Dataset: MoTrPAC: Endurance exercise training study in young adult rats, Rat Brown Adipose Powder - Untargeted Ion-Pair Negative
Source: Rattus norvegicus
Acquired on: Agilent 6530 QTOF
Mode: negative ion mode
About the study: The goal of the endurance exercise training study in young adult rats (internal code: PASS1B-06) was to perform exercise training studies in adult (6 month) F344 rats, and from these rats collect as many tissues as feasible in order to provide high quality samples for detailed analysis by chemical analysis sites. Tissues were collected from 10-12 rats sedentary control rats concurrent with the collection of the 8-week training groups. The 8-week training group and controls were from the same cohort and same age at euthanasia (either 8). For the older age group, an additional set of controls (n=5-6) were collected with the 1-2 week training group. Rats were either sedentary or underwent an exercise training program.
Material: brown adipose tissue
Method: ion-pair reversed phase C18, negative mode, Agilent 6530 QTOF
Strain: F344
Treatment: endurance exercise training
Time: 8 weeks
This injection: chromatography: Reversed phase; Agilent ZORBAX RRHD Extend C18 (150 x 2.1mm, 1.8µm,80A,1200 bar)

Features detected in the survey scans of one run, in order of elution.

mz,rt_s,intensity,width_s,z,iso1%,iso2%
536.069,555,8.4e3,7,1,24,-
854.128,555,8.1e3,7,2,58,-
120.981,555,5.9e3,6,-,-,-
1194.865,555,5.7e3,5,-,-,-
1185.241,555,3.2e3,5,1,34,-
939.653,555,2.9e3,5,2,61,-
1195.530,555,2.8e3,5,-,-,-
1124.853,555,2.7e3,4,-,-,-
1178.664,555,2.3e3,7,-,-,-
1125.185,555,2.2e3,5,-,-,-
1065.665,556,1.1e4,7,1,16,-
1092.120,556,8.0e3,8,1,32,-
1181.673,556,7.3e3,7,2,74,-
311.977,556,6.6e3,10,-,-,-
970.637,556,6.1e3,8,-,-,-
523.013,556,6.0e3,9,1,16,-
309.954,556,5.1e3,9,-,-,-
564.064,556,5.0e3,7,-,-,-
1076.658,556,4.3e3,8,1,24,-
198.919,556,2.7e3,10,-,-,-
557.092,557,8.2e3,10,-,-,-
881.086,557,7.3e3,9,1,30,-
670.049,557,5.5e3,9,1,19,-
1114.108,557,4.0e3,5,1,40,-
1058.152,557,3.3e3,7,-,-,-
1192.665,557,2.8e3,6,2,74,-
730.077,557,2.8e3,9,-,-,-
345.954,557,2.4e3,8,-,-,-
676.065,558,8.8e3,6,1,18,-
295.007,558,5.2e3,7,-,-,-
232.011,558,4.2e3,10,-,-,-
1120.118,558,4.2e3,6,1,36,-
181.947,558,3.6e3,10,-,-,-
903.068,558,3.1e3,5,-,-,-
1150.212,558,2.7e3,9,-,-,-
163.937,559,6.0e3,8,-,-,-
404.151,559,4.0e3,5,1,23,-
528.025,559,3.9e3,6,-,-,-
909.081,559,3.6e3,5,-,-,-
506.042,559,2.3e3,7,-,-,-
1037.214,559,2.3e3,4,-,-,-
635.122,560,6.9e3,5,1,30,-
1048.123,560,5.6e3,4,1,30,-
322.045,560,3.7e3,5,-,-,-
868.140,560,3.0e3,4,1,44,-
698.118,561,9.9e3,5,1,27,-
837.088,561,8.5e3,4,1,33,-
1009.100,561,5.6e3,4,-,-,-
1026.141,561,4.8e3,5,-,-,-
1031.087,561,2.5e3,4,-,-,-
622.069,562,1.1e4,5,1,27,-
1170.125,562,7.0e3,5,1,39,-
820.046,562,5.4e3,4,-,-,-
626.053,562,5.2e3,5,-,-,-
689.049,562,4.8e3,4,-,-,-
1179.196,562,4.6e3,4,1,50,-
987.119,562,3.9e3,5,1,26,-
643.118,562,2.8e3,4,-,-,-
665.991,562,2.3e3,5,-,-,-
1192.106,562,2.2e3,5,-,-,-
133.015,563,8.3e3,6,-,-,-
1153.084,563,4.6e3,5,1,54,-
1028.145,563,3.7e3,5,1,32,-
1050.127,563,3.4e3,5,1,39,-
289.018,564,5.0e3,4,-,-,-
650.029,564,2.2e3,5,-,-,-
1010.079,565,3.9e3,5,-,-,-
691.052,566,1.1e4,9,1,23,9
707.016,566,7.1e3,8,1,28,-
706.000,566,4.9e3,6,-,-,-
704.042,566,4.4e3,7,1,20,-
710.059,566,4.0e3,10,-,-,-
953.136,566,3.9e3,7,1,47,15
726.032,566,2.9e3,8,-,-,-
1142.119,567,9.0e3,5,1,42,17
861.074,567,6.1e3,9,1,41,12
644.031,567,3.0e3,7,-,-,-
463.089,568,5.9e3,6,1,24,-
1164.102,568,5.1e3,4,1,37,24
614.129,568,4.7e3,5,-,-,-
798.012,568,4.2e3,8,1,34,22
975.120,568,2.6e3,7,1,39,-
729.004,568,2.2e3,9,1,26,-
386.034,569,9.1e3,5,1,17,8
524.113,569,3.6e3,6,1,32,-
803.105,569,3.0e3,5,-,-,-
620.016,569,2.8e3,6,-,-,-
557.020,569,2.7e3,6,-,-,-
825.086,569,2.3e3,4,-,-,-
174.041,570,1.2e4,6,-,-,-
782.146,570,9.8e3,8,1,27,10
259.019,570,6.8e3,6,1,9,-
663.088,570,3.4e3,6,1,44,-
371.071,570,3.0e3,5,-,-,-
273.966,570,2.7e3,4,-,-,-
363.035,571,3.0e3,5,-,-,-
804.125,571,2.4e3,7,1,37,-
698.124,572,8.6e3,6,1,31,-
615.088,572,3.7e3,6,-,-,-
217.004,572,3.2e3,34,-,-,-
347.053,572,2.4e3,16,-,-,-
686.123,573,6.9e3,6,1,34,-
610.057,573,5.3e3,6,1,25,-
821.093,573,3.3e3,5,1,34,-
326.194,573,3.0e3,22,-,-,-
219.978,573,2.8e3,15,-,-,-
481.050,573,2.6e3,4,-,-,-
673.054,574,1.1e4,5,1,22,-
695.035,574,4.6e3,6,1,19,-
799.109,574,3.2e3,5,1,28,-
141.017,574,2.5e3,12,-,-,-
489.073,575,3.8e3,5,-,-,-
629.101,575,3.0e3,6,1,30,-
640.067,576,1.0e4,6,1,20,9
703.063,576,8.5e3,5,1,27,-
725.046,576,4.7e3,5,1,32,-
851.101,576,3.4e3,5,-,-,-
649.075,576,2.5e3,5,-,-,-
402.011,577,2.7e3,6,-,-,-
143.992,577,2.3e3,11,-,-,-
1177.155,578,7.8e3,5,1,31,19
749.190,578,7.3e3,6,1,38,15
404.150,578,5.0e3,7,1,28,17
1147.148,578,2.8e3,4,-,-,-
302.997,578,2.2e3,6,-,-,-
750.002,579,7.3e3,8,1,20,-
791.082,579,6.7e3,8,1,24,-
834.978,579,3.5e3,7,1,21,-
743.984,579,2.3e3,8,-,-,-
1183.080,580,7.1e3,6,1,47,-
659.009,580,5.5e3,7,1,40,15
1155.084,580,5.1e3,6,1,45,-
1177.068,580,4.5e3,5,1,41,21
576.075,580,3.8e3,8,1,29,-
905.128,580,3.8e3,7,1,54,20
656.033,580,3.7e3,7,-,-,-
709.032,580,3.4e3,7,-,-,-
657.990,580,2.9e3,6,-,-,-
683.079,580,2.3e3,7,-,-,-
682.128,581,8.5e3,13,1,33,16
382.100,581,6.9e3,5,1,22,-
662.050,581,4.3e3,6,1,26,-
834.088,581,4.1e3,5,1,29,-
1170.214,581,2.4e3,7,1,55,34
832.032,581,2.3e3,5,-,-,-
193.172,581,2.3e3,28,1,24,-
788.067,582,1.2e4,5,1,36,11
810.049,582,5.4e3,5,1,24,-
135.030,582,3.1e3,7,-,-,-
1001.088,583,9.5e3,5,1,37,13
245.022,583,5.6e3,4,-,-,-
1023.069,583,4.9e3,5,1,41,-
115.004,583,4.2e3,5,-,-,-
160.044,584,9.6e3,4,-,-,-
962.065,584,8.0e3,4,1,24,-
984.042,584,4.4e3,4,1,44,-
678.097,584,4.0e3,6,-,-,-
207.015,584,3.0e3,8,-,-,-
242.048,584,2.5e3,4,-,-,-
504.079,585,2.9e3,4,-,-,-
206.969,585,2.3e3,4,-,-,-
487.974,586,4.4e3,4,-,-,-
137.038,586,3.2e3,6,-,-,-
370.978,586,3.1e3,4,-,-,-
649.076,586,2.5e3,7,-,-,-
442.067,587,8.5e3,3,-,-,-
928.062,587,6.4e3,4,-,-,-
184.986,587,5.5e3,5,-,-,-
457.015,587,5.1e3,4,-,-,-
379.071,587,4.2e3,5,1,24,-
849.027,587,4.0e3,4,-,-,-
369.276,587,3.8e3,7,1,32,-
543.082,587,3.6e3,4,-,-,-
1146.068,587,2.7e3,4,1,60,-
195.993,588,8.0e3,5,-,-,-
554.089,588,6.8e3,4,-,-,-
381.985,588,6.6e3,4,-,-,-
59.015,588,5.0e3,20,-,-,-
124.008,588,4.6e3,5,-,-,-
1100.162,588,4.5e3,4,-,-,-
152.003,588,3.7e3,4,-,-,-
953.105,588,2.9e3,4,-,-,-
575.005,589,3.7e3,3,-,-,-
477.039,589,3.1e3,4,-,-,-
1079.932,589,2.9e3,4,-,-,-
709.113,589,2.2e3,6,1,54,-
1057.953,590,7.0e3,4,-,-,-
216.911,590,4.4e3,4,-,-,-
1001.985,591,4.8e3,4,-,-,-
670.049,591,2.7e3,5,-,-,-
1121.933,591,2.4e3,4,-,-,-
904.017,592,8.0e3,4,1,20,21
800.034,592,2.7e3,5,-,-,-
696.144,593,1.1e4,14,1,28,10
806.050,593,6.7e3,6,1,43,15
765.065,593,4.4e3,7,-,-,-
760.069,593,3.3e3,5,1,36,-
768.103,593,3.0e3,7,1,29,-
1011.181,593,2.6e3,7,1,51,-
424.125,593,2.3e3,5,-,-,-
662.102,594,9.4e3,7,1,28,-
540.054,594,5.6e3,7,1,22,-
1124.062,594,3.3e3,6,1,32,-
1026.094,595,1.2e4,6,1,36,14
771.078,595,9.2e3,6,1,26,-
725.097,595,4.1e3,8,-,-,-
523.990,595,3.8e3,7,-,-,-
360.971,595,3.2e3,5,-,-,-
1048.076,595,3.1e3,5,-,-,-
749.095,595,2.7e3,7,1,27,-
912.071,595,2.2e3,6,-,-,-
1135.110,596,6.6e3,5,1,41,-
594.061,596,6.1e3,6,-,-,-
788.001,596,5.2e3,6,1,29,20
681.073,596,3.4e3,6,-,-,-
1089.129,596,2.8e3,5,1,38,-
1129.100,596,2.2e3,6,-,-,-
1157.091,596,2.2e3,5,-,-,-
999.109,598,1.2e4,6,1,37,-
448.004,598,1.1e4,7,-,-,-
875.034,598,9.7e3,5,1,30,8
657.057,598,9.7e3,6,1,17,-
532.981,598,6.7e3,6,-,-,-
1021.090,598,5.5e3,5,1,45,-
897.015,598,4.5e3,5,-,-,-
617.960,598,3.6e3,6,-,-,-
679.039,598,2.8e3,6,-,-,-
545.975,598,2.3e3,7,-,-,-
376.118,599,8.1e3,6,1,15,-
780.035,599,2.9e3,3,-,-,-
339.080,599,2.2e3,7,-,-,-
353.005,600,7.1e3,5,-,-,-
463.087,600,3.0e3,5,-,-,-
526.085,600,2.4e3,6,-,-,-
435.959,601,2.7e3,6,-,-,-
640.031,601,2.6e3,6,1,47,-
405.028,602,5.8e3,5,-,-,-
405.073,602,4.4e3,4,-,-,-
275.997,602,4.4e3,7,-,-,-
298.069,602,4.1e3,5,-,-,-
213.002,602,3.0e3,7,-,-,-
297.979,602,2.6e3,9,-,-,-
805.145,603,4.4e3,6,1,48,20
1089.185,604,3.4e3,6,1,44,25
876.166,604,2.4e3,4,-,-,-
706.122,605,5.6e3,7,1,38,17
389.079,605,3.9e3,6,-,-,-
246.017,606,4.1e3,6,-,-,-
916.213,607,8.8e3,5,1,45,24
720.143,607,4.0e3,16,1,36,14
938.193,607,3.3e3,5,1,31,-
515.089,607,2.8e3,6,-,-,-
617.241,607,2.2e3,6,-,-,-
955.973,608,8.3e3,4,-,-,-
1051.945,608,5.2e3,4,1,31,-
803.838,608,3.7e3,16,1,26,-
141.017,608,3.4e3,12,-,-,-
443.124,608,3.3e3,6,1,28,-
996.012,608,2.9e3,4,-,-,-
605.135,608,2.8e3,5,1,32,23
1062.018,608,2.4e3,4,-,-,-
612.148,609,2.5e3,30,-,-,-
871.229,610,4.6e3,6,1,39,-
399.100,612,7.9e3,5,1,18,-
338.989,612,5.7e3,7,-,-,-
964.230,612,4.5e3,6,1,51,24
644.147,612,3.1e3,5,1,39,-
143.992,612,2.8e3,14,-,-,-
540.073,613,2.7e3,6,1,37,-
467.182,615,5.4e3,6,1,20,-
231.944,615,2.5e3,13,-,-,-
124.985,616,4.3e3,30,-,-,-
225.927,616,3.6e3,31,-,-,-
726.170,617,2.3e3,4,-,-,-
661.073,618,3.6e3,7,-,-,-
422.088,619,7.4e3,6,1,20,-
1071.216,620,4.0e3,6,1,61,27
521.984,620,3.2e3,46,1,23,-
1093.198,620,2.2e3,6,-,-,-
161.914,622,2.4e3,32,-,-,-
734.159,623,2.3e3,22,-,-,-
345.135,624,6.3e3,5,-,-,-
289.068,624,3.4e3,5,-,-,-
711.111,624,2.6e3,6,1,44,-
271.057,624,2.4e3,5,-,-,-
311.050,624,2.3e3,5,-,-,-
326.193,625,3.9e3,24,-,-,-
388.061,626,7.8e3,6,-,-,-
410.043,626,7.2e3,5,1,12,-
403.009,626,6.0e3,5,-,-,-
832.062,626,5.2e3,6,1,31,-
629.157,626,3.8e3,5,1,34,-
347.051,626,2.5e3,7,-,-,-
621.895,626,2.2e3,16,-,-,-
495.021,627,2.7e3,6,1,48,-
854.043,627,2.6e3,7,1,29,-
971.201,627,2.6e3,6,1,38,-
651.140,627,2.6e3,4,-,-,-
653.156,627,2.2e3,4,1,31,-
493.106,631,3.9e3,6,1,26,-
687.107,631,2.6e3,6,1,30,-
462.066,632,5.3e3,6,1,20,-
172.991,632,4.8e3,5,-,-,-
484.048,632,3.7e3,6,-,-,-
316.921,632,3.4e3,9,-,-,-
587.096,632,2.2e3,6,-,-,-
486.876,633,3.6e3,9,-,-,-
401.898,633,3.3e3,9,-,-,-
515.089,634,1.0e4,6,1,24,-
713.257,634,9.6e3,5,1,67,-
600.066,634,5.7e3,6,-,-,-
874.111,634,4.9e3,5,-,-,-
504.944,634,4.7e3,13,-,-,-
798.235,634,4.3e3,5,1,43,-
512.115,634,4.0e3,6,-,-,-
528.973,634,3.8e3,13,1,26,-
896.093,634,3.7e3,6,1,41,44
130.944,634,3.2e3,7,-,-,-
685.043,634,3.2e3,6,-,-,-
594.051,634,2.9e3,5,-,-,-
697.924,634,2.7e3,12,-,-,-
1003.050,634,2.6e3,5,-,-,-
628.917,634,2.6e3,12,-,-,-
883.211,634,2.5e3,5,1,52,-
443.065,634,2.5e3,6,-,-,-
795.259,634,2.4e3,4,1,53,-
509.072,634,2.2e3,5,-,-,-
804.884,635,4.7e3,9,1,22,-
509.140,635,3.8e3,5,1,26,-
1078.929,635,3.1e3,8,1,34,-
634.929,636,8.2e3,9,-,-,-
719.907,636,7.4e3,8,-,-,-
571.854,636,3.9e3,8,-,-,-
1056.947,636,3.1e3,11,-,-,-
889.862,636,2.9e3,9,-,-,-
443.125,637,1.1e4,6,-,-,-
410.144,637,1.1e4,5,1,23,-
549.952,637,2.9e3,15,-,-,-
1151.966,638,7.9e3,5,1,36,-
792.945,638,7.1e3,6,-,-,-
347.150,638,6.4e3,5,1,23,-
701.952,638,4.6e3,5,-,-,-
1173.949,638,4.0e3,5,1,35,-
877.924,638,3.7e3,5,-,-,-
1195.931,638,2.2e3,5,-,-,-
1129.984,639,1.1e4,6,1,42,13
782.133,639,7.7e3,6,1,37,-
679.968,639,4.6e3,6,-,-,-
1084.976,639,2.8e3,5,-,-,-
1161.065,639,2.7e3,5,1,47,-
616.975,639,2.7e3,5,-,-,-
678.952,639,2.6e3,6,-,-,-
698.984,639,2.5e3,5,-,-,-
786.929,639,2.4e3,5,-,-,-
793.100,641,7.4e3,5,-,-,-
1193.134,641,4.2e3,6,-,-,-
878.078,641,3.0e3,5,-,-,-
832.099,642,9.4e3,7,1,30,11
882.118,644,2.5e3,7,-,-,-
828.113,644,3.4e3,8,1,45,-
593.021,644,2.6e3,6,-,-,-
884.077,644,2.5e3,6,-,-,-
885.091,645,4.6e3,7,1,33,-
621.038,646,1.2e4,6,1,23,8
976.087,646,6.0e3,9,1,33,-
1035.174,646,5.2e3,8,1,47,-
627.122,646,2.7e3,6,1,23,-
904.105,646,2.2e3,9,-,-,-
313.000,647,3.5e3,4,-,-,-
1061.065,647,2.6e3,8,1,41,-
482.961,648,1.0e4,36,1,12,-
418.112,648,2.8e3,4,1,27,-
638.031,649,1.1e4,6,1,21,8
782.134,649,7.7e3,6,-,-,-
146.966,649,7.2e3,9,-,-,-
660.012,649,2.3e3,6,1,31,-
804.115,649,2.2e3,6,1,34,-
480.114,650,2.5e3,5,-,-,-
417.119,651,4.8e3,5,-,-,-
719.908,651,3.8e3,9,1,16,-
804.885,651,2.4e3,7,-,-,-
755.074,652,4.8e3,5,-,-,-
634.930,653,4.5e3,11,-,-,-
776.110,653,4.3e3,6,1,51,-
851.043,653,2.4e3,4,1,46,-
788.047,653,2.3e3,4,-,-,-
624.905,654,3.8e3,19,-,-,-
1100.909,654,2.5e3,8,-,-,-
713.890,654,2.4e3,10,-,-,-
628.913,655,4.9e3,14,-,-,-
1094.896,655,2.7e3,13,1,41,-
1090.886,655,2.7e3,15,1,38,-
563.905,655,2.4e3,11,-,-,-
713.170,655,2.2e3,6,-,-,-
1072.913,656,7.6e3,10,1,39,16
561.908,656,5.3e3,12,-,-,-
625.939,656,2.7e3,19,-,-,-
521.007,657,4.7e3,9,-,-,-
1028.002,657,3.3e3,7,-,-,-
989.957,657,2.6e3,13,1,38,-
